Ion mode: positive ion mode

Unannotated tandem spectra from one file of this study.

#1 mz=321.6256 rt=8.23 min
[91.053,4.70]
[107.050,27.66]
[119.048,9.54]
[136.075,100.00]
[244.098,9.89]
[300.112,17.86]

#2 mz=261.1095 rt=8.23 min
[84.960,36.63]
[113.947,8.23]
[159.092,12.15]
[185.085,17.88]
[201.044,23.10]
[203.098,14.91]
[229.079,11.45]
[243.098,100.00]

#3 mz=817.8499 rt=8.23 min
[86.096,67.29]
[99.591,56.35]
[302.561,100.00]
[500.097,70.12]

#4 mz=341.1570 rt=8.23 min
[75.054,5.96]
[80.948,8.45]
[151.040,5.51]
[183.062,9.33]
[209.079,16.36]
[261.049,28.22]
[341.159,100.00]

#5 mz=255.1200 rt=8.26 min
[80.948,2.84]
[84.960,18.21]
[123.042,3.06]
[139.075,2.65]
[180.915,4.95]
[195.100,21.84]
[196.921,2.59]
[198.928,2.31]
[212.944,5.06]
[214.919,2.48]
[223.062,4.40]
[225.043,4.52]
[226.925,3.13]
[227.022,5.59]
[233.062,2.08]
[233.131,2.43]
[240.938,30.62]
[241.038,8.31]
[241.084,3.35]
[241.934,3.05]
[255.120,100.00]

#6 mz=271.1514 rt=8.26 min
[80.948,1.56]
[81.070,1.13]
[84.960,8.14]
[137.058,1.16]
[139.074,3.85]
[173.011,2.44]
[181.083,2.91]
[183.066,1.12]
[197.080,2.55]
[200.918,3.43]
[201.914,1.39]
[211.065,1.51]
[212.904,1.38]
[224.899,2.41]
[228.917,1.56]
[229.075,3.25]
[239.064,1.74]
[242.917,1.91]
[253.078,4.03]
[256.905,5.33]
[257.907,2.38]
[260.934,1.43]
[271.153,100.00]

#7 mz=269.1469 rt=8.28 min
[84.960,4.99]
[123.042,3.16]
[139.073,3.34]
[181.083,2.44]
[194.115,56.10]
[222.901,5.02]
[237.121,46.83]
[240.911,5.09]
[269.145,100.00]

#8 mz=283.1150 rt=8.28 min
[84.960,100.00]
[86.894,34.49]
[133.980,41.53]
[251.128,52.85]
[255.883,47.19]
[265.099,76.51]
[268.984,74.40]
[269.885,62.83]

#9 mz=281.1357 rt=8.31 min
[82.944,13.21]
[84.959,11.84]
[95.060,14.55]
[174.900,8.31]
[180.888,7.52]
[197.890,7.19]
[198.003,4.37]
[207.186,16.98]
[208.189,86.00]
[208.879,5.40]
[220.187,7.47]
[226.890,7.44]
[234.198,6.47]
[235.199,100.00]
[236.877,7.93]
[237.216,19.32]
[238.952,5.17]
[248.132,5.05]
[248.193,5.53]
[248.900,17.25]
[248.962,7.06]
[249.113,6.79]
[253.881,12.21]
[265.022,4.87]
[267.066,9.73]
[281.136,75.29]

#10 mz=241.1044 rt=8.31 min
[81.071,2.82]
[84.960,4.53]
[95.086,2.93]
[105.034,5.70]
[121.065,4.30]
[145.102,2.51]
[159.117,3.48]
[177.089,20.94]
[177.126,4.05]
[179.103,2.73]
[183.913,16.86]
[187.113,4.78]
[195.100,6.92]
[196.922,2.49]
[201.923,8.07]
[205.122,8.59]
[209.073,4.98]
[209.115,56.20]
[210.990,3.10]
[211.029,3.37]
[223.133,3.81]
[224.926,4.14]
[226.919,5.44]
[226.965,2.91]
[227.019,18.51]
[227.938,7.04]
[229.001,16.24]
[241.104,100.00]

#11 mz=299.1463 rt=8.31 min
[84.960,2.83]
[123.042,2.16]
[241.032,1.27]
[243.094,1.47]
[244.854,1.91]
[255.091,1.87]
[281.054,6.40]
[281.125,2.02]
[283.037,4.96]
[285.026,3.94]
[285.865,3.41]
[299.146,100.00]

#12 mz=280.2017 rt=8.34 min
[69.960,4.57]
[82.945,4.61]
[84.959,16.01]
[95.085,4.22]
[144.888,4.33]
[161.891,7.03]
[174.900,8.11]
[207.185,16.71]
[221.012,5.12]
[234.194,12.09]
[235.890,10.68]
[248.899,12.34]
[248.958,5.40]
[262.076,100.00]
[265.936,10.14]
[266.911,6.58]
[280.200,43.73]
